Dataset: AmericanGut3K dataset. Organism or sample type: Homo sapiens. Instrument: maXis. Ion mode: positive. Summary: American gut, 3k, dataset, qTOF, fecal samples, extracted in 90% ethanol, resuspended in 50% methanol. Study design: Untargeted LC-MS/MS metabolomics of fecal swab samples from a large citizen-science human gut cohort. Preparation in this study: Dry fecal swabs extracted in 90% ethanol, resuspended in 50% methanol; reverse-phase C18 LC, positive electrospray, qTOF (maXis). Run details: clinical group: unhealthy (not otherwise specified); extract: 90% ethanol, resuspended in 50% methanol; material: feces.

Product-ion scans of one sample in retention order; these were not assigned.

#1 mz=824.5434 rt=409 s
- Major, > 25 %: 824.544
- Minor, ≤ 25 %: 821.593, 820.590, 595.330, 257.236, 256.235, 255.232

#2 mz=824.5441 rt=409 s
- Major, > 25 %: 824.544
- Minor, ≤ 25 %: 821.598, 820.591, 595.330, 257.238, 256.234, 255.232

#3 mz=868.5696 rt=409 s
- Major, > 25 %: 868.571
- Minor, ≤ 25 %: 865.620, 865.531, 864.617, 639.358, 257.238, 256.235, 255.231, 133.084

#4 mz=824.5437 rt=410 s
- Major, > 25 %: 824.544
- Minor, ≤ 25 %: 821.590, 820.590, 595.329, 257.240, 256.235, 255.233

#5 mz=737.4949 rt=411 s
- Major, > 25 %: 735.488
- Minor, ≤ 25 %: 737.495

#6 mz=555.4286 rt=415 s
- Major, > 25 %: 255.231
- Minor, ≤ 25 %: 555.429, 538.403, 537.399, 256.234

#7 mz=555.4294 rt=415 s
- Major, > 25 %: 255.232
- Minor, ≤ 25 %: 555.430, 538.403, 537.401, 256.235

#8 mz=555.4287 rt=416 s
- Major, > 25 %: 255.231
- Minor, ≤ 25 %: 555.429, 538.403, 537.400, 256.235

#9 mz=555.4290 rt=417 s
- Major, > 25 %: 255.231
- Minor, ≤ 25 %: 555.430, 538.404, 537.400, 256.235

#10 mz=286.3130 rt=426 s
- Major, > 25 %: 286.309
- Minor, ≤ 25 %: 284.288, 260.127, 227.186, 179.140, 145.095, 85.098

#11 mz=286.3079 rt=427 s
- Major, > 25 %: 286.310
- Minor, ≤ 25 %: 284.327, 252.272, 213.108, 95.085, 85.099, 83.084

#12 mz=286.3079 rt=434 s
- Major, > 25 %: 286.311
- Minor, ≤ 25 %: 284.335, 276.854, 161.125, 155.100, 95.088, 85.099

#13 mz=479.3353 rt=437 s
- Major, > 25 %: 479.330
- Minor, ≤ 25 %: 477.259, 463.370, 462.387, 459.401, 459.267, 443.847, 441.340, 335.159, 329.066, 315.214, 312.970, 297.157, 290.051, 285.279, 283.267, 270.247, 269.247, 267.178, 240.150, 239.236, 227.202, 227.165, 223.063, 211.209, 189.049, 177.106, 133.089, 121.099, 119.074, 117.090, 113.141, 110.101, 89.057, 87.046, 85.103

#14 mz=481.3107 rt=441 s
- Major, > 25 %: 481.309, 283.262
- Minor, ≤ 25 %: 479.334, 284.267, 177.111, 133.085, 89.059

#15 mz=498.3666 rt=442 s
- Major, > 25 %: 283.263
- Minor, ≤ 25 %: 492.330, 284.266, 239.238, 133.085, 89.058

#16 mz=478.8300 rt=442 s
- Major, > 25 %: 283.263
- Minor, ≤ 25 %: 284.267, 177.111, 137.132, 133.085, 95.084, 89.059

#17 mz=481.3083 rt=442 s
- Major, > 25 %: 481.309, 283.264
- Minor, ≤ 25 %: 479.342, 284.265, 239.238, 177.112, 133.085, 89.058

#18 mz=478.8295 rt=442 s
- Major, > 25 %: 283.264
- Minor, ≤ 25 %: 284.266, 239.238, 133.085, 89.058

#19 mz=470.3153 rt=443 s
- Major, > 25 %: 283.263
- Minor, ≤ 25 %: 470.315, 284.267, 239.238, 177.112, 166.091, 163.148, 145.102, 133.087, 95.084, 89.059, 83.081

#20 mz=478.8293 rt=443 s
- Major, > 25 %: 283.263
- Minor, ≤ 25 %: 470.317, 284.267, 239.238, 177.108, 133.087, 89.059

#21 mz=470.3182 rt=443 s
- Major, > 25 %: 283.263
- Minor, ≤ 25 %: 470.315, 284.267, 239.236, 188.101, 177.114, 133.084, 89.057, 81.068

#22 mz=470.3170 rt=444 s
- Major, > 25 %: 470.316, 283.264
- Minor, ≤ 25 %: 468.337, 467.374, 451.278, 437.247, 435.381, 403.284, 397.238, 351.214, 333.185, 323.321, 322.679, 309.176, 284.262, 232.135, 229.991, 205.096, 198.117, 177.107, 146.114, 144.078, 141.053, 141.007, 135.088, 133.084, 110.104, 109.097, 95.085, 89.055, 84.083

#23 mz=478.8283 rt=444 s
- Major, > 25 %: 284.267, 283.263
- Minor, ≤ 25 %: 470.313, 421.222, 356.287, 326.240, 298.167, 283.153, 243.118, 239.237, 199.169, 188.104, 171.136, 155.100, 133.085, 99.120, 97.099, 89.058, 87.036, 85.099

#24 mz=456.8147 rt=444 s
- Major, > 25 %: 283.264
- Minor, ≤ 25 %: 386.209, 330.095, 284.265, 239.236, 233.067, 221.133, 199.170, 163.028, 137.139, 133.085, 89.060, 87.041, 86.104, 83.082

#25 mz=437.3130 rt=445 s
- Major, > 25 %: 283.264
- Minor, ≤ 25 %: 435.301, 435.265, 434.776, 415.255, 378.282, 377.267, 284.266, 265.160, 227.201, 225.020, 177.168, 177.108, 133.088, 98.983, 89.061, 80.052

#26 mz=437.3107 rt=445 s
- Major, > 25 %: 434.771, 283.262, 98.983
- Minor, ≤ 25 %: 435.324, 435.273, 415.263, 377.267, 367.835, 362.816, 327.199, 324.207, 284.263, 283.131, 282.073, 273.068, 269.090, 267.171, 265.162, 230.923, 227.199, 222.144, 183.071, 179.185, 177.154, 177.113, 175.128, 169.034, 155.100, 155.079, 146.094, 133.085, 123.040, 116.993, 115.073, 90.056, 89.054

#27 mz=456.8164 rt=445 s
- Major, > 25 %: 284.267, 283.261
- Minor, ≤ 25 %: 454.392, 440.359, 434.121, 331.276, 313.269, 309.281, 309.180, 304.214, 284.965, 253.210, 243.150, 239.235, 233.020, 221.226, 219.119, 215.155, 199.167, 199.151, 198.120, 177.163, 165.165, 163.030, 135.090, 133.085, 125.098, 89.058, 80.052

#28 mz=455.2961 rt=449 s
- Major, > 25 %: 455.297
- Minor, ≤ 25 %: 453.784, 453.333, 453.304, 453.208, 453.152, 439.273, 436.832, 416.179, 368.150, 367.225, 336.288, 333.105, 330.323, 310.280, 309.283, 287.228, 283.262, 279.229, 257.246, 256.230, 239.234, 202.979, 199.162, 195.101, 183.067, 171.135, 137.128, 109.104, 98.981, 89.057

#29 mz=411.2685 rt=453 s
- Major, > 25 %: 411.272
- Minor, ≤ 25 %: 409.320, 395.322, 351.701, 322.225, 315.271, 252.127, 235.190, 215.178, 195.138, 175.073, 139.148, 135.115, 97.100, 89.057

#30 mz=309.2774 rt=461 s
- Major, > 25 %: 309.276
- Minor, ≤ 25 %: 307.207, 291.244, 290.057, 270.280, 249.147, 237.112, 229.104, 215.877, 215.048, 178.118, 173.039, 171.095, 167.083, 95.085, 83.083

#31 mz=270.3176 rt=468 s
- Major, > 25 %: 270.315
- Minor, ≤ 25 %: 253.118, 170.087, 85.101

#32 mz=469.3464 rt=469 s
- Major, > 25 %: 469.349, 466.309
- Minor, ≤ 25 %: 467.436, 467.364, 467.317, 467.270, 466.819, 466.536, 466.396, 465.976, 465.294, 420.879, 405.300, 404.416, 392.295, 351.221, 351.187, 339.214, 326.287, 318.230, 313.268, 306.319, 292.270, 289.295, 289.157, 273.252, 241.152, 239.151, 193.191, 188.069, 183.208, 137.128, 136.118, 133.080, 121.102, 98.079

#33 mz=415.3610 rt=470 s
- Major, > 25 %: 309.279, 205.122, 151.074
- Minor, ≤ 25 %: 359.284, 353.312, 333.279, 311.288, 297.279, 281.280, 273.217, 221.224, 213.119, 200.163, 192.112, 191.110, 183.174, 178.091, 173.119, 163.112, 109.100, 89.058

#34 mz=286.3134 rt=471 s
- Major, > 25 %: 286.311
- Minor, ≤ 25 %: 284.326, 284.295, 223.137, 195.889, 175.150, 147.115

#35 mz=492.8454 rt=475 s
- Major, > 25 %: 312.299, 311.294
- Minor, ≤ 25 %: 492.842, 267.269, 227.199, 199.169, 177.115, 171.136, 143.104, 133.085, 89.058

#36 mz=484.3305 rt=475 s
- Major, > 25 %: 312.298, 311.294
- Minor, ≤ 25 %: 481.545, 481.345, 481.300, 377.217, 313.270, 292.143, 267.264, 202.105, 144.077, 133.088, 124.080, 123.118, 110.102, 109.099, 97.103, 95.087, 89.058, 85.029

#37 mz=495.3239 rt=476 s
- Major, > 25 %: 495.322, 311.294
- Minor, ≤ 25 %: 312.298, 188.101, 177.112, 133.085, 89.058

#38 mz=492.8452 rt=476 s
- Major, > 25 %: 311.294
- Minor, ≤ 25 %: 492.841, 343.751, 312.297, 297.271, 227.199, 177.111, 171.138, 143.106, 133.085, 97.102, 95.083, 89.059

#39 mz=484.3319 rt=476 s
- Major, > 25 %: 312.298, 311.294
- Minor, ≤ 25 %: 481.558, 481.346, 464.407, 464.289, 455.945, 407.463, 377.215, 351.194, 313.276, 267.272, 255.881, 228.250, 188.103, 171.140, 133.084, 131.066, 122.062, 116.026, 109.106, 95.084, 89.060

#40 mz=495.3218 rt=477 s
- Major, > 25 %: 495.324, 311.295
- Minor, ≤ 25 %: 313.302, 312.298, 267.268, 177.112, 166.088, 133.084, 89.059
